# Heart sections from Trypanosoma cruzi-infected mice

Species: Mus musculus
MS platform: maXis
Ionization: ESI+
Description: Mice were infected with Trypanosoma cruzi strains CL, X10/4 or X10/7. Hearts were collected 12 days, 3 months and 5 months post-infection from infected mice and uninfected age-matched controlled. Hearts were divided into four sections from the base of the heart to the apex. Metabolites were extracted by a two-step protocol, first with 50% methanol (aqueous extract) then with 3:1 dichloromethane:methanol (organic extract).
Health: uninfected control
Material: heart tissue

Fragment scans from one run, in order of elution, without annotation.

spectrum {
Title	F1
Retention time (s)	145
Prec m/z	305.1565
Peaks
77.0719 [21]
81.0342 [37]
82.0653 [22]
83.0478 [29]
83.0620 [36]
84.0422 [30]
84.0821 [53]
85.0281 [58]
91.0565 [54]
95.0586 [37]
95.0832 [36]
97.0604 [28]
103.0511 [26]
105.0485 [57]
107.0491 [25]
110.0716 [36]
115.0578 [39]
117.0669 [22]
121.0657 [29]
122.0582 [52]
124.0793 [38]
127.0387 [56]
129.0673 [46]
129.1036 [23]
131.0855 [22]
132.0455 [42]
132.0857 [45]
135.0416 [35]
141.0727 [29]
143.0842 [28]
153.0710 [27]
154.0610 [27]
167.1214 [20]
179.0202 [22]
242.1231 [25]
305.1554 [100]
}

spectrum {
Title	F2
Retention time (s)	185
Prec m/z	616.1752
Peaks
86.0964 [2]
124.9995 [2]
184.0727 [3]
468.1022 [3]
471.1255 [2]
482.1194 [4]
483.1248 [15]
484.1286 [6]
485.1378 [3]
495.1432 [2]
496.1497 [8]
497.1415 [39]
498.1479 [100]
499.1506 [29]
500.1534 [6]
555.1669 [5]
556.1672 [3]
557.1620 [66]
558.1654 [23]
559.1678 [3]
614.1808 [5]
616.1762 [62]
}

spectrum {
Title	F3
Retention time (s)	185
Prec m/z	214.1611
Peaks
75.0272 [13]
79.0216 [100]
79.0528 [11]
85.0462 [15]
93.0360 [11]
93.0702 [17]
93.1092 [6]
95.0454 [11]
97.0175 [16]
97.0480 [9]
103.0543 [5]
104.9615 [13]
105.0717 [37]
109.0248 [12]
109.1025 [17]
111.1148 [10]
113.0147 [13]
117.0700 [19]
118.0731 [7]
129.0227 [9]
129.0507 [8]
133.0507 [14]
135.0824 [12]
136.0639 [7]
142.0775 [21]
147.0791 [7]
149.1327 [12]
154.9749 [21]
166.0724 [19]
166.9991 [12]
173.1393 [8]
193.0269 [8]
207.0154 [17]
}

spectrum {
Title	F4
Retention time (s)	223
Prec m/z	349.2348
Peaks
79.0537 [12]
81.0337 [9]
81.0686 [18]
91.0534 [28]
105.0456 [9]
105.0708 [21]
107.0453 [13]
115.1038 [10]
119.0299 [9]
119.0640 [11]
121.0596 [22]
129.0706 [17]
133.0917 [10]
134.1110 [11]
136.0657 [8]
141.0742 [11]
146.0677 [10]
154.0753 [9]
157.0995 [8]
174.9834 [10]
177.1238 [12]
185.0970 [11]
187.1494 [10]
190.0741 [8]
196.9322 [18]
198.1023 [12]
198.1400 [10]
198.9715 [12]
204.9933 [8]
221.0388 [10]
256.1712 [9]
271.2026 [10]
293.1512 [10]
303.2633 [9]
341.2365 [9]
349.2330 [100]
}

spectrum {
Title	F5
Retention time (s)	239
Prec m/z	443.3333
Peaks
79.0530 [5]
83.0469 [4]
96.0431 [6]
105.0673 [8]
105.1119 [4]
107.0837 [9]
119.0852 [8]
129.0698 [7]
132.9941 [4]
142.9848 [4]
143.0806 [5]
147.0430 [5]
151.0782 [6]
151.1200 [5]
153.0976 [8]
153.9892 [6]
161.0731 [4]
170.0443 [4]
176.9750 [5]
177.0196 [4]
177.9128 [5]
182.9904 [4]
184.0703 [8]
185.0119 [4]
186.1371 [4]
196.9335 [4]
202.9393 [4]
208.9352 [4]
214.0263 [4]
224.0094 [5]
273.1035 [4]
275.1419 [4]
287.0271 [7]
343.1122 [4]
395.7619 [5]
443.3325 [100]
}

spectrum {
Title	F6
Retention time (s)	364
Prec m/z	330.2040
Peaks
83.0616 [94]
84.0424 [8]
91.0554 [11]
100.9635 [8]
107.0614 [20]
119.0842 [12]
124.0859 [100]
134.0597 [8]
148.0858 [29]
149.0969 [17]
165.1128 [36]
166.1135 [13]
190.1002 [9]
207.1225 [12]
208.1385 [7]
211.1402 [11]
230.1467 [22]
271.2161 [10]
286.1717 [7]
289.1888 [6]
315.2454 [14]
}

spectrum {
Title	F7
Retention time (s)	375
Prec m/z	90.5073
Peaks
76.4972 [33]
84.9407 [19]
85.5020 [100]
86.4955 [90]
88.0045 [73]
}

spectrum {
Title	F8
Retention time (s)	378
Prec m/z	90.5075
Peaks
77.9889 [21]
78.9991 [25]
85.0050 [30]
87.0059 [29]
88.0048 [100]
}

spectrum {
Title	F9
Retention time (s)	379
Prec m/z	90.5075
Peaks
74.9382 [100]
86.9946 [52]
88.0049 [82]
}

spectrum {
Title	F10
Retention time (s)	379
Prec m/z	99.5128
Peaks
78.9978 [19]
87.0065 [39]
88.0042 [58]
90.9488 [13]
96.0085 [29]
97.0093 [100]
97.1078 [6]
98.0055 [12]
}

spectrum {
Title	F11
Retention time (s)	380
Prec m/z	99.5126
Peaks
78.9982 [9]
86.0003 [7]
87.0037 [12]
88.0060 [14]
89.0066 [6]
90.9471 [18]
91.9652 [5]
92.9503 [8]
94.9412 [4]
97.0094 [100]
98.0067 [28]
}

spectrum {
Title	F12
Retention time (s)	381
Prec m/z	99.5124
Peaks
74.9367 [12]
76.9331 [22]
82.9936 [16]
84.9118 [15]
87.0018 [13]
88.0033 [13]
88.1225 [15]
90.9445 [19]
91.9512 [9]
92.9458 [16]
96.0067 [20]
97.0099 [100]
}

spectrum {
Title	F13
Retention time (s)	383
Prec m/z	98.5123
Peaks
85.9834 [17]
86.0093 [29]
87.0042 [100]
88.0028 [15]
90.9509 [34]
96.0128 [49]
96.8623 [19]
97.0029 [45]
}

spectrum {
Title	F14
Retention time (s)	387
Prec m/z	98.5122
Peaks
87.0037 [100]
88.0053 [15]
88.9559 [10]
89.9399 [9]
90.9471 [7]
92.9494 [8]
92.9999 [10]
94.9408 [6]
96.0088 [41]
97.0106 [29]
}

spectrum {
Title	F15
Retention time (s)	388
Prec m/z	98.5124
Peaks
78.0005 [14]
86.0042 [14]
86.9643 [12]
87.0050 [100]
87.1130 [10]
88.0025 [11]
90.9473 [45]
95.0107 [11]
96.0106 [48]
97.0085 [20]
}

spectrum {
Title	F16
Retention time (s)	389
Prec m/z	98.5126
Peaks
74.9522 [5]
77.9999 [12]
83.0379 [9]
83.0777 [4]
86.0102 [6]
87.0045 [100]
88.0044 [10]
89.0003 [14]
90.9493 [18]
96.0083 [15]
97.0100 [24]
}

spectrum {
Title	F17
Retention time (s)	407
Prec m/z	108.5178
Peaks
85.0081 [17]
86.0043 [14]
87.0041 [100]
90.9436 [7]
96.0096 [57]
99.0144 [12]
}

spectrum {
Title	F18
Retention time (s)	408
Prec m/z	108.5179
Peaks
74.9979 [37]
84.0024 [11]
85.9447 [11]
86.0057 [23]
87.0043 [100]
90.9468 [8]
95.0103 [28]
96.0105 [61]
97.0105 [24]
99.0152 [11]
99.9511 [27]
}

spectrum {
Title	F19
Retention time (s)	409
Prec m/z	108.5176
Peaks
75.9860 [7]
77.9992 [6]
79.0209 [9]
82.9970 [6]
86.0077 [10]
87.0041 [100]
88.9498 [6]
90.9459 [7]
96.0080 [52]
99.9482 [6]
105.0275 [5]
}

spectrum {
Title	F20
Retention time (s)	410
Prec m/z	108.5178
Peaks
78.0018 [25]
79.0557 [14]
84.0028 [9]
87.0042 [100]
88.0087 [6]
90.9482 [10]
96.0104 [9]
99.0130 [9]
99.9452 [9]
}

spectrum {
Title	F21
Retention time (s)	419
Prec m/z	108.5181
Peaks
77.9993 [53]
82.9975 [15]
84.9984 [9]
86.0061 [13]
87.0053 [100]
90.9481 [17]
96.0108 [24]
99.9482 [17]
}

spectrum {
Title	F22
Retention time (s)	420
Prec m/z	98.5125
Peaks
78.0006 [23]
79.0004 [8]
82.9972 [7]
86.0183 [6]
87.0052 [100]
90.9494 [46]
96.0113 [44]
}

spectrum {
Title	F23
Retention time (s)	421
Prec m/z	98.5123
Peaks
78.0012 [22]
82.9944 [14]
87.0049 [100]
88.0236 [18]
90.9475 [82]
95.0141 [10]
96.0090 [65]
97.0055 [16]
}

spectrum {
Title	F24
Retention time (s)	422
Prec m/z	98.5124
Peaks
74.9996 [7]
77.9993 [8]
86.0183 [9]
87.0059 [100]
90.9475 [26]
91.9670 [11]
95.0152 [8]
96.0097 [62]
}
